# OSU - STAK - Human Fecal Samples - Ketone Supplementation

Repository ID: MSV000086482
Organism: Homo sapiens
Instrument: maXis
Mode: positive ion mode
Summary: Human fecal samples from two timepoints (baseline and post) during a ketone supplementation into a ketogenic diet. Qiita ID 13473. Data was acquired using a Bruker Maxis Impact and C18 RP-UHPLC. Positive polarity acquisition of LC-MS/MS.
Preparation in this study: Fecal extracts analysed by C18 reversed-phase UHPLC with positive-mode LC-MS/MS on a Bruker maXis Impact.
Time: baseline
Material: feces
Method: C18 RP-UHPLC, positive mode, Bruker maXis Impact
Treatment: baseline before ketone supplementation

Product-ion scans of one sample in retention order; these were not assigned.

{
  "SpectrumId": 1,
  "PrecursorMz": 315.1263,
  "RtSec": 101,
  "Mz": [86.098, 105.034, 126.061, 149.060, 150.066, 173.128],
  "abundance": [123, 327, 44, 999, 138, 58]
}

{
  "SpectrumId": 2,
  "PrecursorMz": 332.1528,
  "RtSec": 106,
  "Mz": [86.096, 91.053, 105.035, 106.036, 149.061, 150.065, 157.099, 161.102, 231.122, 312.127],
  "abundance": [40, 39, 312, 44, 999, 164, 42, 40, 42, 35]
}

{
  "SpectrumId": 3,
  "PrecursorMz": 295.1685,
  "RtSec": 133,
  "Mz": [91.054, 119.049, 120.082, 123.080, 129.105, 135.049, 136.077, 137.079, 237.115, 276.134],
  "abundance": [102, 145, 115, 55, 105, 62, 999, 95, 59, 77]
}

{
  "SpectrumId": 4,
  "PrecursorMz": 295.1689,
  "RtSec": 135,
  "Mz": [84.085, 91.054, 119.050, 120.055, 136.077, 137.080, 139.040, 141.072, 175.040, 293.155],
  "abundance": [66, 197, 177, 56, 999, 93, 61, 56, 78, 93]
}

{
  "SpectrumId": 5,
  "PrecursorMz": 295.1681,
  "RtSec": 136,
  "Mz": [86.097, 91.055, 119.050, 121.073, 135.046, 136.077, 137.079, 158.100, 177.056, 208.124],
  "abundance": [40, 125, 180, 50, 41, 999, 53, 59, 48, 40]
}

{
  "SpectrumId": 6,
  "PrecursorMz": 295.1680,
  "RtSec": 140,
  "Mz": [84.082, 91.055, 119.050, 136.077, 137.079, 175.041, 176.126, 217.138, 250.162, 293.174],
  "abundance": [40, 163, 147, 999, 99, 30, 31, 40, 60, 33]
}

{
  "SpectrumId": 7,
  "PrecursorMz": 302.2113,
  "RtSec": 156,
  "Mz": [86.097, 143.121, 157.136, 158.139, 172.078, 200.072, 214.093, 217.102, 231.172, 241.101],
  "abundance": [999, 69, 777, 82, 105, 257, 72, 118, 83, 94]
}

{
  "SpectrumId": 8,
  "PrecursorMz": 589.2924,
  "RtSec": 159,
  "Mz": [130.067, 132.080, 159.094, 170.063, 175.121, 187.109, 230.118, 243.115, 363.228, 503.303],
  "abundance": [366, 135, 999, 183, 100, 216, 127, 105, 127, 156]
}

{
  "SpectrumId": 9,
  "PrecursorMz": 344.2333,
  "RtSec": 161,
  "Mz": [89.061, 133.087, 134.091, 135.119, 177.114, 178.122, 195.126, 221.175, 327.207, 342.102],
  "abundance": [999, 853, 43, 42, 230, 45, 36, 50, 129, 46]
}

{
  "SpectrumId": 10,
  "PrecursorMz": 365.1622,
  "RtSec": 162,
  "Mz": [86.098, 110.071, 123.044, 136.077, 182.082, 305.163, 322.183, 363.168, 363.232, 365.164],
  "abundance": [55, 48, 63, 45, 53, 371, 49, 999, 222, 438]
}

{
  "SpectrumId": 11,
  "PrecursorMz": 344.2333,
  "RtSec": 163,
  "Mz": [87.046, 89.061, 90.064, 107.071, 133.088, 134.091, 177.115, 195.126, 283.180, 327.207],
  "abundance": [26, 999, 38, 29, 784, 40, 213, 27, 40, 86]
}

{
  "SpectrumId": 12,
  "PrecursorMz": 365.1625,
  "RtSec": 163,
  "Mz": [86.097, 163.041, 216.090, 305.162, 306.165, 363.168, 363.230, 365.164],
  "abundance": [31, 22, 43, 406, 58, 999, 40, 215]
}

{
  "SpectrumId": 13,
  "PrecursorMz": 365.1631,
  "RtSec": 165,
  "Mz": [84.047, 84.082, 120.082, 136.076, 163.040, 216.090, 305.162, 306.165, 363.169, 363.228],
  "abundance": [24, 22, 34, 32, 21, 27, 295, 60, 999, 21]
}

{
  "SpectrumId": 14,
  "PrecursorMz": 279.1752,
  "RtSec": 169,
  "Mz": [70.066, 86.101, 103.055, 108.046, 120.082, 121.085, 122.072, 124.088, 186.034, 204.047],
  "abundance": [26, 24, 128, 91, 999, 87, 32, 120, 31, 66]
}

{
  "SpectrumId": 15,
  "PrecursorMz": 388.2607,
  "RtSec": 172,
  "Mz": [87.045, 89.061, 90.065, 133.088, 134.091, 177.115, 178.118, 221.142, 327.207, 371.234],
  "abundance": [51, 999, 44, 908, 64, 290, 28, 40, 37, 129]
}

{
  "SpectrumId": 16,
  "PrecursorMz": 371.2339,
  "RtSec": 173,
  "Mz": [87.045, 89.061, 90.065, 133.088, 134.091, 177.115],
  "abundance": [47, 999, 41, 674, 45, 157]
}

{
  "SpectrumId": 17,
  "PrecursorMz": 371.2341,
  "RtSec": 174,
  "Mz": [87.045, 89.061, 90.064, 133.088, 134.091, 177.115],
  "abundance": [49, 999, 45, 492, 32, 101]
}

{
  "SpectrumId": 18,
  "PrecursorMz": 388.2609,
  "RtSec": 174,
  "Mz": [87.045, 89.061, 90.064, 133.088, 134.092, 177.115, 205.095, 221.142, 327.207, 371.234],
  "abundance": [35, 999, 46, 962, 57, 274, 69, 29, 40, 105]
}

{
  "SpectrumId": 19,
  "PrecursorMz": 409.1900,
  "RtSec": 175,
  "Mz": [136.078, 349.189, 350.194, 407.196, 409.192],
  "abundance": [31, 351, 50, 999, 577]
}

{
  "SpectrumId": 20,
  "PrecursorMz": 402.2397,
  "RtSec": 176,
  "Mz": [86.098, 87.045, 89.061, 103.040, 104.044, 131.072, 133.087, 147.068, 175.099, 177.114],
  "abundance": [62, 197, 343, 999, 78, 120, 400, 107, 85, 117]
}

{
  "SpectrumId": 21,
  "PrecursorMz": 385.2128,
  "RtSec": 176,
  "Mz": [87.045, 89.061, 103.040, 107.073, 131.072, 133.088, 177.114, 195.125, 327.206, 371.233],
  "abundance": [57, 999, 149, 23, 27, 810, 240, 21, 34, 109]
}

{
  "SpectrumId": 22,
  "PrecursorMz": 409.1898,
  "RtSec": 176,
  "Mz": [349.189, 350.194, 407.196, 409.193],
  "abundance": [332, 59, 999, 204]
}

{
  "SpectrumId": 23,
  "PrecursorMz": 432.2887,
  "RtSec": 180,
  "Mz": [87.045, 89.061, 90.065, 133.088, 134.092, 177.115, 221.142, 371.236, 415.262, 416.265],
  "abundance": [41, 696, 43, 999, 60, 383, 48, 44, 170, 31]
}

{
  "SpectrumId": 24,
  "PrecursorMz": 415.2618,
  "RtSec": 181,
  "Mz": [87.045, 89.061, 90.065, 133.088, 134.092, 177.116],
  "abundance": [74, 999, 50, 926, 59, 257]
}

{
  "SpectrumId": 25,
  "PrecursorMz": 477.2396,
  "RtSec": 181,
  "Mz": [89.061, 120.083, 133.088, 134.092, 136.078, 177.116, 415.256, 474.302, 475.305, 477.239],
  "abundance": [119, 40, 170, 21, 18, 69, 26, 39, 19, 999]
}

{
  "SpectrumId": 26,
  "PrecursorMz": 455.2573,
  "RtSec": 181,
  "Mz": [152.110, 161.136, 178.125, 190.127, 227.109, 246.190, 453.218],
  "abundance": [42, 38, 20, 55, 21, 71, 999]
}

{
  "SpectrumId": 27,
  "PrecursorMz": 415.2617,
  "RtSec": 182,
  "Mz": [87.045, 89.061, 90.064, 133.088, 134.091, 177.115],
  "abundance": [53, 999, 51, 622, 42, 114]
}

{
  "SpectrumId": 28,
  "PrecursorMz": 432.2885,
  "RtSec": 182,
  "Mz": [87.045, 89.061, 90.064, 133.088, 134.091, 177.116, 178.118, 221.142, 227.109, 415.262],
  "abundance": [48, 879, 42, 999, 84, 323, 30, 48, 140, 126]
}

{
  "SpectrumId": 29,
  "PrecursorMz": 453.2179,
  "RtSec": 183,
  "Mz": [152.109, 161.135, 178.126, 190.126, 246.190, 275.181, 393.217, 394.218, 451.224, 453.219],
  "abundance": [59, 72, 23, 88, 107, 19, 162, 36, 845, 999]
}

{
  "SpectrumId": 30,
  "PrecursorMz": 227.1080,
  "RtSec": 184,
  "Mz": [100.993, 119.004, 139.054, 145.019, 161.068, 163.031, 181.042, 189.047, 205.094, 207.058],
  "abundance": [384, 369, 293, 717, 603, 999, 637, 479, 181, 819]
}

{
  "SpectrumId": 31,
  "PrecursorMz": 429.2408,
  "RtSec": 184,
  "Mz": [87.045, 89.061, 103.040, 131.073, 133.088, 134.092, 177.115, 221.142, 371.233, 415.262],
  "abundance": [67, 970, 119, 38, 999, 33, 297, 34, 29, 123]
}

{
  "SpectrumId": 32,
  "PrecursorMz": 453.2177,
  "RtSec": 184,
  "Mz": [393.216, 394.220, 451.222, 453.219],
  "abundance": [221, 38, 999, 253]
}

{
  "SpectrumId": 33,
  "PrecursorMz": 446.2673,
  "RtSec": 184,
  "Mz": [87.046, 89.061, 103.040, 131.072, 133.088, 147.067, 163.100, 175.100, 177.115, 393.215],
  "abundance": [156, 402, 999, 137, 419, 139, 45, 108, 141, 105]
}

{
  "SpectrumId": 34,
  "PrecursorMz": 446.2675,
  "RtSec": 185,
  "Mz": [86.097, 87.045, 89.061, 103.041, 131.072, 133.088, 136.078, 147.067, 175.099, 177.114],
  "abundance": [69, 155, 270, 999, 107, 298, 82, 109, 76, 77]
}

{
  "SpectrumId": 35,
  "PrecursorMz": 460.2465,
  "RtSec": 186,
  "Mz": [87.045, 89.061, 103.040, 131.072, 133.087, 136.079, 147.067, 163.098, 215.143, 407.195],
  "abundance": [85, 85, 999, 48, 105, 46, 175, 51, 55, 109]
}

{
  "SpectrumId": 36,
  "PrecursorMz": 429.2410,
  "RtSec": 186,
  "Mz": [87.045, 89.061, 103.038, 107.072, 120.082, 133.088, 177.115, 221.142, 386.180, 415.260],
  "abundance": [63, 999, 30, 29, 37, 990, 351, 31, 38, 145]
}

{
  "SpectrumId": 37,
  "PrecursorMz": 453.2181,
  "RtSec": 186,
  "Mz": [152.110, 161.135, 178.126, 182.121, 190.126, 246.190, 393.216, 394.220, 451.223, 453.217],
  "abundance": [155, 163, 34, 42, 199, 190, 231, 42, 999, 767]
}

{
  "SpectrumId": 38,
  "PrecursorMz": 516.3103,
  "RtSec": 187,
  "Mz": [87.045, 89.061, 99.045, 111.046, 125.062, 131.072, 133.088, 155.073, 177.115, 499.284],
  "abundance": [306, 656, 257, 389, 191, 194, 999, 558, 290, 537]
}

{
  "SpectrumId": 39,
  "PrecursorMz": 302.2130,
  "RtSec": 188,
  "Mz": [84.083, 86.097, 87.101, 120.082, 124.078, 132.104, 143.120, 144.122, 180.104, 181.107],
  "abundance": [41, 922, 75, 77, 86, 86, 999, 83, 216, 51]
}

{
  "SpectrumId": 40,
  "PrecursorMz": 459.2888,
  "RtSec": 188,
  "Mz": [87.045, 89.061, 90.065, 131.072, 133.088, 134.091, 177.115, 178.118],
  "abundance": [65, 999, 46, 24, 857, 72, 223, 21]
}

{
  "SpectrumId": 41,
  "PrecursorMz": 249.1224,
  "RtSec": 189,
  "Mz": [139.054, 145.020, 161.068, 163.031, 181.042, 189.048, 207.058, 227.107, 233.073, 249.123],
  "abundance": [365, 550, 536, 984, 449, 494, 999, 443, 636, 433]
}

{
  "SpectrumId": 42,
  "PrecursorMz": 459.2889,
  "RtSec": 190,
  "Mz": [87.045, 89.061, 90.065, 133.088, 134.091, 177.116],
  "abundance": [65, 999, 56, 736, 58, 163]
}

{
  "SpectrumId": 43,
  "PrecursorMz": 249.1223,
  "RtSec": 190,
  "Mz": [139.054, 145.021, 161.067, 163.031, 181.042, 183.082, 189.048, 207.058, 227.109, 233.075],
  "abundance": [354, 590, 452, 926, 497, 446, 488, 999, 368, 553]
}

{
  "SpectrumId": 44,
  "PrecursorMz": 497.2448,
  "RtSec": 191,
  "Mz": [437.244, 438.247, 495.251, 497.246],
  "abundance": [175, 29, 999, 435]
}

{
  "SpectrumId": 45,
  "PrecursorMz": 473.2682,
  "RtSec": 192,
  "Mz": [87.045, 89.061, 90.065, 103.041, 131.072, 133.088, 134.091, 177.115, 221.143, 459.289],
  "abundance": [63, 864, 33, 101, 31, 999, 40, 324, 49, 137]
}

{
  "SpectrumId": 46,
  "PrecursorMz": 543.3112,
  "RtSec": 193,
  "Mz": [87.045, 89.061, 99.045, 111.046, 125.062, 133.088, 155.073, 177.116, 213.127, 541.271],
  "abundance": [370, 846, 339, 340, 211, 999, 453, 273, 635, 408]
}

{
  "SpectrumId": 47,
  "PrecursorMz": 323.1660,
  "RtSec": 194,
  "Mz": [96.083, 124.077, 125.082, 136.078, 137.080, 138.093, 164.074, 165.077, 182.084, 183.088],
  "abundance": [43, 262, 44, 360, 38, 22, 999, 100, 155, 21]
}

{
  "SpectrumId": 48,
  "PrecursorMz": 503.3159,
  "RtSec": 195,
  "Mz": [87.045, 89.061, 90.064, 131.072, 133.088, 134.092, 175.100, 177.116, 178.119, 221.143],
  "abundance": [81, 992, 48, 34, 999, 75, 23, 281, 29, 30]
}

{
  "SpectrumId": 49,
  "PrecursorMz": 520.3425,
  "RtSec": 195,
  "Mz": [87.045, 89.061, 133.088, 134.092, 177.116, 178.119, 221.143, 271.136, 503.316, 504.319],
  "abundance": [48, 673, 999, 77, 400, 39, 67, 107, 161, 44]
}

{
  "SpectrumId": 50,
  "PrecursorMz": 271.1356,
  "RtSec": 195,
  "Mz": [145.020, 161.068, 163.031, 181.042, 189.047, 207.058, 233.075, 249.122, 251.085, 271.135],
  "abundance": [480, 550, 805, 384, 497, 999, 603, 534, 883, 825]
}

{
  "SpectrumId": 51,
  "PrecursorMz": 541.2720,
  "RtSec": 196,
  "Mz": [89.061, 116.074, 133.087, 159.097, 187.093, 213.127, 214.129, 215.089, 539.277, 541.273],
  "abundance": [13, 5, 7, 6, 6, 60, 6, 7, 26, 999]
}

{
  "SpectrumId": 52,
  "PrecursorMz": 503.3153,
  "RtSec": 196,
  "Mz": [87.046, 89.061, 90.064, 131.072, 133.088, 134.092, 147.119, 177.115, 221.141, 232.175],
  "abundance": [77, 999, 52, 30, 806, 75, 38, 218, 22, 32]
}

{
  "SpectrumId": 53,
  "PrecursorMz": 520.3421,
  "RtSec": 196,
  "Mz": [87.045, 89.061, 133.088, 134.092, 177.115, 178.119, 221.143, 271.136, 503.316, 504.319],
  "abundance": [52, 692, 999, 79, 388, 39, 69, 42, 150, 42]
}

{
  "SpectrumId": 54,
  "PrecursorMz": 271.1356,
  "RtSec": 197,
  "Mz": [145.020, 161.068, 163.031, 181.042, 189.048, 207.057, 233.074, 249.122, 251.084, 271.136],
  "abundance": [492, 676, 829, 622, 537, 999, 739, 457, 944, 865]
}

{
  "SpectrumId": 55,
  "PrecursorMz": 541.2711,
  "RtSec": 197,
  "Mz": [213.128, 481.272, 482.274, 539.276, 541.273],
  "abundance": [50, 105, 27, 999, 509]
}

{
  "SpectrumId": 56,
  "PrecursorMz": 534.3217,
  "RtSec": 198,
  "Mz": [87.045, 89.061, 103.040, 131.072, 133.088, 147.067, 175.099, 177.116, 481.270, 517.291],
  "abundance": [132, 471, 999, 109, 625, 176, 111, 195, 151, 101]
}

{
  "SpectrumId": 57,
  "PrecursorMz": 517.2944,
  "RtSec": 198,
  "Mz": [87.045, 89.061, 103.040, 131.072, 133.088, 134.092, 175.100, 177.115, 221.142, 503.313],
  "abundance": [65, 727, 71, 33, 999, 37, 40, 354, 60, 146]
}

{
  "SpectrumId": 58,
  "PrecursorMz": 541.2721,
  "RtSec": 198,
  "Mz": [213.127, 481.270, 482.272, 539.277, 541.272],
  "abundance": [98, 119, 26, 999, 536]
}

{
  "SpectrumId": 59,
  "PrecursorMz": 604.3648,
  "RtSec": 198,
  "Mz": [87.045, 89.061, 99.046, 111.045, 133.088, 155.073, 177.115, 305.165, 587.338, 588.342],
  "abundance": [207, 527, 198, 226, 999, 520, 369, 187, 717, 213]
}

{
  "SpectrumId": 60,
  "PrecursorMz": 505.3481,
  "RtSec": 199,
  "Mz": [89.061, 124.078, 147.120, 150.094, 176.110, 209.133, 232.174, 235.149, 261.165, 487.338],
  "abundance": [142, 276, 999, 580, 420, 206, 676, 301, 237, 226]
}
